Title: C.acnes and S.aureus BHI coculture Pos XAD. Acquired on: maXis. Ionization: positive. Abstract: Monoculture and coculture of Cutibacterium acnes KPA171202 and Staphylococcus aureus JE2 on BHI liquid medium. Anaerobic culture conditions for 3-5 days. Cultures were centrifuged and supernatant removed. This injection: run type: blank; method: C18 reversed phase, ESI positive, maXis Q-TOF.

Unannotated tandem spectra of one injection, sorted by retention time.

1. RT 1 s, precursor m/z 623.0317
# faint
125.991	287.947	289.942	290.927	353.953	373.964	395.967	457.983	478.988	559.021
# moderate
331.952	351.960	393.970	413.976	415.972	455.987	475.994	541.008
# intense
477.989	540.006	558.017	623.032

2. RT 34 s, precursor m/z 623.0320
# faint
125.992	269.935	287.947	289.944	291.937	329.956	333.951	349.964	353.955	457.983	478.986	559.020
# moderate
331.955	351.960	393.970	413.978	415.972	455.987	475.995	541.010
# intense
477.989	540.006	558.016	623.032

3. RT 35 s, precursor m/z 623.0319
# faint
125.991	269.938	287.948	289.943	290.927	291.939	292.924	329.955	353.958	373.962	395.965	457.984	478.986	559.019
# moderate
331.951	351.959	393.969	413.978	415.973	455.988	475.994	541.009
# intense
477.988	540.007	558.016	623.033

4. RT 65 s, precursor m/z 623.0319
# faint
269.941	291.937	333.950	349.967	351.959	353.955	373.963	391.973	395.965	457.983	478.986	559.019
# moderate
289.944	331.952	393.971	413.977	415.971	455.987	475.994	541.008	558.017
# intense
477.990	540.006	623.033

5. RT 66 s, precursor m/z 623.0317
# faint
269.936	287.948	289.944	333.945	351.961	352.944	353.957	416.959	457.983	478.987	559.021
# moderate
331.954	393.970	413.978	415.971	455.989	475.992	541.007	558.017
# intense
477.989	540.005	623.032

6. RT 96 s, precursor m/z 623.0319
# faint
269.933	289.942	309.951	333.950	353.956	373.962	457.982	476.995	478.992	559.020
# moderate
331.954	351.959	393.969	413.977	415.972	455.986	475.993	541.007	558.017
# intense
477.990	540.007	623.032

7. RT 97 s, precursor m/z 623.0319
# faint
269.934	289.943	311.944	329.955	351.957	353.951	373.964	457.983	478.984	559.017
# moderate
331.954	393.970	413.976	415.971	455.984	475.993	541.007	558.018
# intense
477.988	540.006	623.032

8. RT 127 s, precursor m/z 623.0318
# faint
269.936	287.946	289.942	290.929	329.958	353.956	373.963	391.973	395.967	457.984	478.989	559.017
# moderate
331.953	351.960	393.970	413.976	415.971	455.986	475.992	541.007
# intense
477.990	540.006	558.018	623.033

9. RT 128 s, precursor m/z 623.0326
# faint
269.938	287.943	289.944	291.941	311.947	329.959	353.953	395.970	457.982	478.983
# moderate
331.954	351.959	393.969	413.978	415.970	455.986	475.993	541.007	558.016
# intense
477.989	540.006	623.032

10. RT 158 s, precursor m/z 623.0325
# faint
287.946	289.941	311.949	333.951	349.965	353.956	373.966	395.971	416.963	457.981	478.983	559.019
# moderate
331.953	351.959	393.968	413.977	415.973	455.989	475.993	541.009
# intense
477.989	540.006	558.018	623.031

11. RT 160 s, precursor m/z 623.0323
# faint
287.946	289.943	291.941	329.958	333.948	391.972	395.966	457.980	478.979	559.018
# moderate
331.951	351.959	353.954	393.969	413.977	415.972	455.987	475.993	541.009
# intense
477.989	540.005	558.016	623.032

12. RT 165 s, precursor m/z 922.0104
# faint
245.038	305.188	508.762	620.970
# moderate
622.037
# intense
922.009

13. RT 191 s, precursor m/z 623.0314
# faint
204.973	269.937	289.942	290.927	291.938	333.947	353.954	373.964	457.983	478.987	559.024
# moderate
331.952	351.960	393.970	413.975	415.971	455.986	475.994	541.005
# intense
477.988	540.006	558.016	623.033

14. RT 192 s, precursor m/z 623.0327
# faint
125.990	287.950	289.941	290.927	291.939	333.949	349.964	352.944	353.953	373.962	395.967	457.984	478.981	559.024
# moderate
331.954	351.960	393.969	413.977	415.974	455.986	475.991	541.007	558.016
# intense
477.988	540.006	623.031

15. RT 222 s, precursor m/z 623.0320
# faint
125.991	287.947	289.942	290.928	291.939	333.948	351.957	352.942	353.955	373.966	395.967	457.981	478.988
# moderate
331.950	393.969	413.975	415.973	455.987	475.994	541.008	558.016
# intense
477.988	540.006	623.033

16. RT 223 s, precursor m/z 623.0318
# faint
125.991	269.935	287.947	289.941	290.929	351.959	353.955	395.964	411.977	416.956	457.987	478.989	559.014
# moderate
331.952	393.970	413.976	415.969	455.987	475.992	541.010	558.018
# intense
477.989	540.007	623.032

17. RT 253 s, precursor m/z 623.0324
# faint
125.990	204.974	269.940	287.945	290.927	309.952	329.956	352.945	353.954	373.966	395.965	457.982	478.984	494.004	559.021
# moderate
289.941	331.951	351.960	393.971	413.976	415.972	455.986	475.994	541.010	558.016
# intense
477.987	540.005	623.033

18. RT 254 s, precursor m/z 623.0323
# faint
204.974	269.936	287.946	289.942	290.930	291.941	311.947	329.955	333.950	351.960	353.950	395.966	416.961	457.982	478.991	494.003	559.019
# moderate
331.954	393.971	413.974	415.972	455.987	475.994	541.007	558.017
# intense
477.989	540.006	623.032

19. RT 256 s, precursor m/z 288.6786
# faint
111.074	138.065	179.139	181.109	183.149	234.121	252.153
# moderate
116.071	206.131	224.157
# intense
110.071	178.133	223.154	251.149

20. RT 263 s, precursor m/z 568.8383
# faint
183.146	198.124	213.085	214.085	228.172	325.184	440.251	453.285	469.246	553.351	567.310
# moderate
226.118	231.116	339.199	468.244
# intense
230.112

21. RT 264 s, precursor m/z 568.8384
# faint
120.082	129.102	133.062	187.106	197.160	198.123	200.181	212.101	214.087	215.054	227.119	230.080	232.119	243.134	244.129	312.204	339.199	342.206	371.186	440.243	453.288	469.254	553.337
# moderate
213.087	226.117	231.114	468.243
# intense
230.113

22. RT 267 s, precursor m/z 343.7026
# faint
166.978	235.113	271.094	275.114	281.933	303.116
# moderate
111.074	112.086	120.081	127.088	140.068	154.096	157.113	169.106	179.095	183.145	186.133	215.135	217.134	230.159	257.134	273.026	283.189	294.150	311.188
# intense
197.104	214.129	229.153

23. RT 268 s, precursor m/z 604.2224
# faint
130.061	147.071	179.116	184.044	211.080	213.086	236.077	241.087	255.109	258.077	284.126	299.169	300.127	307.097	346.013	348.133	510.611
# moderate
183.091	184.074	188.066	226.076	228.127	230.098	231.109	244.130	259.089	293.167
# intense
229.097

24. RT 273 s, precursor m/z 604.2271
# faint
102.060	116.091	128.058	130.066	136.064	137.080	160.093	185.077	214.087	230.972	231.099	241.083	245.125	265.097	266.097	277.094	310.211	322.094	328.129	337.148	360.202
# moderate
183.089	215.134	230.102	255.111	259.092
# intense
184.076	229.097

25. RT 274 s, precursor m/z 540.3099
# faint
141.102	155.120	169.136	171.118	195.115	199.104	211.132	213.123	272.150	294.181	309.201	312.203	313.155	365.252	391.231	408.225	408.273	426.278	537.307	538.302
# moderate
183.110	201.139	216.140	228.133	308.197	409.240
# intense
200.139	215.138

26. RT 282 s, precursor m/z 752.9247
# faint
173.125	217.089	244.131	331.158	341.161	426.252	445.252	454.240	489.238	490.231	637.336
# moderate
186.120	216.137	226.121	230.109	316.179	340.161	436.227	540.270	622.022	635.355	638.348	639.359	654.363	751.367
# intense
215.139	453.246	653.365

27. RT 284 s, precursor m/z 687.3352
# faint
201.127	215.142	217.112	230.157	238.117	244.131	245.086	292.108	341.186	352.178	401.245	420.206	472.216	482.193	538.114
# moderate
197.129	212.106	217.081	226.118	227.106	231.163	326.181	343.204	440.248	441.262	484.217	619.286
# intense
229.154

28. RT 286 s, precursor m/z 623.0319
# faint
125.990	269.939	289.943	290.925	311.949	329.958	351.960	352.944	353.953	391.977	395.966	457.982	478.991	559.021
# moderate
331.955	393.970	413.978	415.974	455.985	475.994	541.010
# intense
477.990	540.006	558.017	623.032

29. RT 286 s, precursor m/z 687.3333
# faint
116.071	129.104	155.082	183.156	184.113	211.143	230.157	262.104	288.117	309.141	312.115	326.171	332.152	343.195	350.133	419.197	441.249	441.282	557.128	619.272	623.027	644.005
# moderate
167.078	212.101	217.082	440.243	534.221
# intense
229.153

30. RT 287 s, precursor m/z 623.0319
# faint
287.944	289.941	290.926	329.958	351.959	353.953	373.961	391.975	395.967	416.957	457.984	478.989	559.029
# moderate
331.953	393.969	413.976	415.971	455.985	475.994	541.006	558.017
# intense
477.988	540.007	623.032

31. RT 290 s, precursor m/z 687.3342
# faint
167.082	183.145	184.106	185.094	189.087	213.108	218.082	230.116	288.118	309.144	315.151	327.170	343.196	401.183	423.225	441.259	516.214	601.256	605.259	619.272	620.267	647.302
# moderate
212.102	217.081	230.157	440.251	534.219
# intense
229.154

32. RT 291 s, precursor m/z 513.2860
# faint
172.155	182.098	195.114	199.107	200.147	209.099	214.142	227.103	242.149	245.081	314.188	343.182	358.214	375.236	425.226	428.266	453.224	472.291
# moderate
120.083	171.149	199.143	217.132	246.120	342.181	427.267	455.268	456.264
# intense
245.113

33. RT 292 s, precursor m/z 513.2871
# faint
101.073	120.080	148.059	167.116	172.154	181.098	195.113	209.093	227.101	233.164	283.125	314.186	343.184	355.158	358.212	375.233	473.290	486.267
# moderate
171.148	199.144	217.132	246.115	342.180	427.269	455.266	456.267	472.293
# intense
245.113

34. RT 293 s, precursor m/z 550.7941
# faint
127.086	133.061	197.126	211.142	224.134	240.167	264.146	304.972	338.226	339.212	343.181	366.225	400.210	462.284
# moderate
136.074	155.080	183.149	213.087	217.131	231.114	235.144	245.128	252.130	263.137	365.222	399.204
# intense
230.113	337.224

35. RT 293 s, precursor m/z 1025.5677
# faint
195.114	213.126	245.124	271.159	373.173	654.414	830.440
# moderate
120.077	204.087	229.157	230.110	244.125	274.087	342.185	344.180	355.163	472.286	555.320	583.320	584.333	653.400	781.467	782.457	783.461	828.433	829.436	1025.566
# intense
827.428

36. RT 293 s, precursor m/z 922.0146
# faint
120.967	135.004	143.082	152.049	167.085	173.098	174.036	186.127	188.102	201.103	201.128	233.132	274.104	301.154	309.041	314.083	380.079	502.190	676.843	741.231	769.647	919.333
# moderate
138.057	204.084	229.154	230.109	428.209
# intense
922.014

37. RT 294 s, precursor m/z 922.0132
# faint
104.058	120.080	147.082	155.085	155.118	167.035	173.989	204.084	204.123	209.058	215.136	217.132	244.133	245.113	274.892	302.129	366.150	378.172	428.213	474.281	609.034	679.552	721.689	725.578	860.059	917.213
# moderate
230.113
# intense
922.012

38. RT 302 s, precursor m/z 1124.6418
# faint
204.089	208.119	274.093	389.156	427.257	455.212	473.236	556.347	654.402	683.427	909.508	927.405	929.510
# moderate
229.157	342.181	344.183	455.264	583.326	584.331	585.327	653.412	782.462	783.464	928.501
# intense
781.460	926.499	927.504	1124.646

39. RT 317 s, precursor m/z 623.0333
# faint
125.991	269.934	289.942	329.959	373.963	395.966	416.961	457.985	478.978	559.021
# moderate
331.952	351.959	393.970	413.976	415.970	455.986	475.993	541.008	558.016
# intense
477.988	540.006	623.031

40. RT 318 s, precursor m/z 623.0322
# faint
269.933	287.949	289.940	329.955	333.947	351.959	352.945	353.957	373.967	395.962	457.981	477.002	559.020
# moderate
331.954	393.969	413.973	415.971	455.985	475.992	541.010	558.017
# intense
477.991	540.007	623.034

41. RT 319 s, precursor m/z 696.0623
# faint
156.118	217.124	227.098	229.158	230.114	308.197	355.159	359.201	486.273	537.314	555.330	556.332
# moderate
101.070	186.123	197.125	201.140	209.090	228.132	246.115	342.181	455.265	472.302	584.321	622.042	638.345
# intense
200.138	245.112	583.326

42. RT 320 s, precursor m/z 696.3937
# faint
120.072	141.097	148.061	155.117	169.135	187.127	197.127	217.133	228.136	343.177	427.274	428.221	455.266	472.304	486.268	537.304	584.339	594.320
# moderate
183.111	186.121	201.141	229.152	230.113	342.181	583.324	622.030
# intense
200.139	245.112

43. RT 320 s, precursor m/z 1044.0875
# faint
148.058	205.084	230.107	242.148	247.124	275.088	292.098	341.190	344.180	345.182	355.161	356.143	366.155	373.177	495.091	632.808	679.175	829.434	926.484	1033.623
# moderate
204.084	246.113	274.091	583.327	584.334	827.426	828.436
# intense
245.114

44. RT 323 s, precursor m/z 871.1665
# faint
341.177	391.135	454.263	671.353
# moderate
116.068	120.078	136.075	167.032	203.100	204.087	226.115	227.108	228.108	229.155	244.123	245.108	274.089	342.178	345.188	437.243	455.256	472.290	583.326	584.340	654.362	670.338
# intense
344.180	653.366

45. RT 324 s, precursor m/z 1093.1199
# faint
186.070	228.127	244.129	308.188	326.167	366.147	428.214	455.231	455.261	495.177	726.338	859.945	976.446	1068.476	1082.747	1090.443
# moderate
204.086	227.103	230.116	274.090	345.183	454.225	472.235	583.340	926.508	927.520	1025.568
# intense
344.180

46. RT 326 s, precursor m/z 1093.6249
# faint
199.106	200.103	227.093	228.108	229.151	230.108	245.113	323.172	326.171	346.180	366.134	441.251	454.223	472.250	569.291	584.334	731.678	928.482	959.701	1087.197	1090.404
# moderate
204.084	274.093	583.329	926.501	927.510
# intense
344.181	345.184

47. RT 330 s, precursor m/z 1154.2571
# faint
187.085	341.183	926.504	1071.713	1092.086
# moderate
186.075	231.110	246.116	275.094	293.110	366.140	373.169	459.172	486.263	495.175	497.176	583.327	584.320	636.348	653.359	654.374	657.241	827.422	828.434
# intense
204.086	245.112	274.092	292.104

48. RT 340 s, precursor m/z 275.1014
# faint
130.065	170.060	181.994	183.091	183.912	185.077	186.091	203.090	230.042	240.062
# moderate
118.061	129.068	156.078	159.089	168.078	188.071	233.128	258.075
# intense
184.076	202.084

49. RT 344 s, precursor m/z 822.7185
# faint
168.066	179.034	213.124	215.141	226.078	275.092	286.172	293.107	546.322	592.274	657.245	728.386	819.264
# moderate
116.071	167.035	186.075	197.045	204.088	217.127	229.155	230.110	256.083	292.102	365.219	384.234	627.368
# intense
274.092	383.227

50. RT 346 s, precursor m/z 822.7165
# faint
166.047	168.066	206.063	230.157	238.071	244.121	312.161	355.163	366.134	384.229	495.173	602.335	629.334	728.397
# moderate
167.035	186.077	215.140	229.156	245.122	256.079	275.097	293.104	383.235	627.352	790.416
# intense
204.086	274.090	292.101

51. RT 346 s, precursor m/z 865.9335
# faint
186.066
# moderate
126.051	184.062	197.049	204.084	212.101	215.058	217.122	234.102	246.116	247.104	256.075	263.131	275.092	292.099	302.137	326.176	344.178	574.289	638.175	653.342	657.229	670.332	671.332	700.279	757.363
# intense
245.111	274.094
